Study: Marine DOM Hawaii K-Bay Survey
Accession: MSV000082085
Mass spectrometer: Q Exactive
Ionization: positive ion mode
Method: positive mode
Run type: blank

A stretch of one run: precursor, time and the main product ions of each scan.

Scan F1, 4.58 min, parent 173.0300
mz,intensity
80.9930,1
97.0075,3
99.0033,10
100.1121,2
104.0086,2
122.0193,65
123.0228,1
128.1434,1
132.0036,21
133.0073,1
145.0354,1
148.9770,2
149.9790,1
150.0143,100
151.0181,5
173.0301,2

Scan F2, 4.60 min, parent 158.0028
mz,intensity
78.9972,9
88.9685,1
90.9477,2
97.0076,41
106.9920,44
107.9504,2
120.0235,1
125.0025,100
125.9609,2
126.0060,2
128.9507,9
130.0080,1
135.9453,4
146.9613,6
148.0185,2
153.9560,3
158.0030,2

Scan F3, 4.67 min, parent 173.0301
mz,intensity
80.9930,1
97.0076,2
99.0033,11
100.1120,1
104.0086,2
122.0192,59
123.0230,2
128.1434,1
132.0036,20
133.0070,1
145.0350,1
148.9765,2
150.0142,100
151.0180,4
173.0299,3

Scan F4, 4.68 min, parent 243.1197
mz,intensity
76.0980,3
107.9667,4
113.0416,4
197.0124,29
215.0227,4
220.9057,8
243.1203,100

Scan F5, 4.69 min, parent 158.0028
mz,intensity
78.9972,10
88.9685,2
90.9477,2
97.0076,41
106.9919,44
107.9505,1
120.0236,1
125.0025,100
125.9610,2
126.0059,2
128.9506,9
130.0079,2
135.9453,5
146.9613,7
148.0184,2
153.9558,3
158.0031,2

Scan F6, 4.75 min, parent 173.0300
mz,intensity
80.9926,1
97.0076,2
99.0033,12
100.1122,1
104.0088,2
122.0193,62
123.0229,2
128.1432,1
130.9666,1
132.0036,21
133.0071,1
145.0352,1
148.9771,1
150.0143,100
151.0182,4
173.0303,2

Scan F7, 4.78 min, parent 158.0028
mz,intensity
78.9972,10
88.9685,1
90.9477,2
97.0076,42
106.9919,45
107.9504,1
120.0236,1
125.0025,100
125.9609,2
126.0059,2
128.9506,9
130.0079,1
135.9453,4
146.9612,6
148.0184,3
153.9559,3
158.0030,2

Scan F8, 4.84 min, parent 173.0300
mz,intensity
97.0077,2
99.0033,12
100.1120,2
104.0085,2
122.0192,62
123.0228,1
128.1432,1
132.0036,20
133.0069,1
148.9768,2
150.0143,100
151.0180,5
173.0302,2

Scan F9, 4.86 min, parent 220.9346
mz,intensity
87.0441,1
90.9767,46
91.0543,7
118.0415,1
119.0492,28
135.0441,9
156.9748,8
163.0390,15
163.0755,3
174.9850,100
175.9843,7
178.1226,27
179.9903,4
198.0009,40
199.0013,5

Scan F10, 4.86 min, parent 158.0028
mz,intensity
78.9972,10
88.9685,1
90.9477,2
97.0076,42
106.9920,45
107.9504,2
120.0235,1
125.0025,100
125.9609,2
126.0060,2
128.9507,8
130.0078,1
135.9453,5
146.9613,6
148.0185,3
153.9559,3
158.0030,2

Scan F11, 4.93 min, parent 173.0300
mz,intensity
97.0075,2
99.0033,10
100.1119,1
104.0086,2
122.0192,59
123.0230,1
128.1435,1
132.0036,21
145.0352,1
148.9769,2
150.0143,100
151.0180,5
173.0297,2

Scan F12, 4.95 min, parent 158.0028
mz,intensity
78.9972,10
88.9685,2
90.9477,2
90.9768,1
97.0076,42
106.9919,46
107.9504,1
120.0234,1
125.0024,100
125.9609,2
126.0057,2
128.9506,9
130.0077,2
135.9452,5
146.9612,7
148.0184,3
153.9559,3
158.0029,2

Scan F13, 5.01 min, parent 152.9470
mz,intensity
82.0777,16
89.0020,15
89.0129,17
90.8606,15
93.0698,25
98.0181,25
102.0217,34
109.9584,21
111.0444,19
111.0807,27
111.9683,26
112.0869,16
112.9666,28
130.0167,100
130.9819,24

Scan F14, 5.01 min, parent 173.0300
mz,intensity
80.9927,1
97.0077,2
99.0033,12
100.1121,2
104.0087,2
122.0192,61
123.0228,1
132.0035,23
148.9771,1
150.0142,100
151.0181,4
173.0302,3

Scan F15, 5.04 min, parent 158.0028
mz,intensity
78.9972,9
88.9686,1
90.9478,2
90.9766,1
97.0076,43
106.9919,46
107.9504,1
125.0025,100
125.9609,2
126.0060,2
128.9506,8
130.0079,2
135.9453,4
146.9613,6
148.0184,2
153.9559,3
158.0030,1

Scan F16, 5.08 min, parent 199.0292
mz,intensity
78.9972,4
88.9685,5
90.9476,1
97.0077,16
100.0757,2
106.9920,49
107.9504,3
114.9714,3
125.0025,100
125.9610,3
126.0059,2
128.9507,32
130.0079,1
135.9453,11
146.9614,22
148.0186,2
153.9560,7
158.0030,49
158.9613,11
159.0065,3
176.0135,29
176.9697,2
176.9832,9
177.0165,2
194.9913,1

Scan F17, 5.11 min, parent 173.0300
mz,intensity
80.9930,1
97.0076,2
99.0033,10
100.1120,2
104.0085,2
122.0193,63
123.0229,2
128.1435,1
132.0036,21
145.0352,1
148.9774,2
150.0143,100
151.0183,4
173.0303,3

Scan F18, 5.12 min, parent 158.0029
mz,intensity
78.9972,9
88.9685,1
90.9477,2
90.9767,1
97.0077,41
106.9920,43
107.9505,1
120.0236,1
125.0025,100
125.9610,2
126.0058,2
128.9507,8
130.0078,2
135.9454,4
146.9613,6
148.0185,3
153.9559,3
158.0031,2

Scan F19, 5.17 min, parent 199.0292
mz,intensity
78.9973,5
88.9685,6
90.9476,1
97.0076,17
100.0756,2
106.9920,51
107.9505,3
114.9715,3
125.0025,100
125.9609,4
126.0058,2
128.9507,32
130.0078,2
135.9453,11
146.9613,21
148.0187,2
153.9559,7
158.0029,48
158.9612,10
159.0062,3
169.9775,1
174.9850,1
175.9847,1
176.0134,28
176.9694,2
176.9832,8
177.0160,2
194.9914,2

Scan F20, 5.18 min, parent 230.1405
mz,intensity
84.9596,7
124.0869,2
150.9989,2
158.9279,4
166.9814,2
176.9379,4
190.9446,11
204.9340,3
208.9550,100
222.9436,3
226.9655,24

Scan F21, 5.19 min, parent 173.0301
mz,intensity
80.9929,1
97.0076,2
99.0033,12
100.1120,2
104.0086,2
122.0193,60
123.0231,1
132.0036,21
145.0354,1
148.9769,1
150.0142,100
151.0182,4
173.0302,2

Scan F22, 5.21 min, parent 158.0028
mz,intensity
78.9972,9
88.9685,1
90.9477,2
97.0076,42
106.9920,45
107.9504,1
120.0235,1
125.0025,100
125.9609,2
126.0059,2
128.9507,8
130.0077,2
135.9453,4
146.9613,6
148.0185,3
153.9560,3
158.0031,2

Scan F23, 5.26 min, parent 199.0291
mz,intensity
78.9971,4
88.9686,6
90.9480,2
97.0076,17
100.0758,2
106.9920,52
107.9504,3
114.9715,3
125.0026,100
125.9608,4
126.0061,2
128.9507,34
130.0077,2
135.9454,12
146.9613,22
148.0185,2
153.9560,7
158.0030,55
158.9614,12
159.0066,3
169.9776,1
174.9851,1
175.9845,1
176.0134,30
176.9697,2
176.9806,7
177.0161,2
194.9910,1

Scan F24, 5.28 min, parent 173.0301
mz,intensity
80.9926,1
97.0078,2
99.0033,10
100.1120,1
104.0085,2
122.0192,62
123.0235,1
128.1434,1
132.0036,21
145.0354,1
148.9771,1
150.0142,100
151.0180,4
173.0298,2

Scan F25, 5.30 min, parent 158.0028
mz,intensity
78.9972,10
88.9686,1
90.9476,2
90.9767,1
97.0076,41
106.9920,43
107.9505,1
125.0025,100
125.9609,2
126.0060,2
128.9507,8
130.0077,1
135.9453,4
146.9613,6
148.0184,3
153.9559,3
158.0029,2

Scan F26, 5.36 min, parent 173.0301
mz,intensity
80.9928,1
97.0076,2
99.0033,11
100.1119,1
104.0087,2
122.0193,58
123.0229,1
132.0036,22
145.0354,1
148.9773,1
150.0143,100
151.0178,4
173.0301,2

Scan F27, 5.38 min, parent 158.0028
mz,intensity
78.9972,10
88.9685,1
90.9477,2
90.9767,1
97.0076,42
106.9920,46
107.9504,1
120.0237,1
125.0025,100
125.9610,2
126.0059,2
128.9507,8
130.0077,2
135.9453,4
146.9612,6
148.0184,3
153.9558,3
158.0031,2

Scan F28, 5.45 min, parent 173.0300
mz,intensity
80.9932,1
97.0077,2
99.0033,11
100.1122,1
104.0087,2
122.0193,60
123.0227,1
128.1434,1
132.0036,21
145.0354,1
148.9769,2
150.0143,100
151.0178,5
173.0301,2

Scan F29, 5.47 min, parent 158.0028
mz,intensity
78.9972,9
88.9685,1
90.9478,1
90.9766,1
97.0076,42
106.9920,45
107.9503,1
120.0236,1
125.0025,100
125.9611,2
126.0060,2
128.9507,8
130.0079,2
135.9454,4
146.9613,5
148.0186,3
153.9559,3
158.0032,2

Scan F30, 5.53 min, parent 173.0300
mz,intensity
80.9926,2
97.0078,2
99.0033,11
100.1121,2
104.0085,1
122.0192,60
123.0233,2
128.1434,1
132.0036,21
148.9770,1
150.0142,100
151.0178,4
173.0299,3
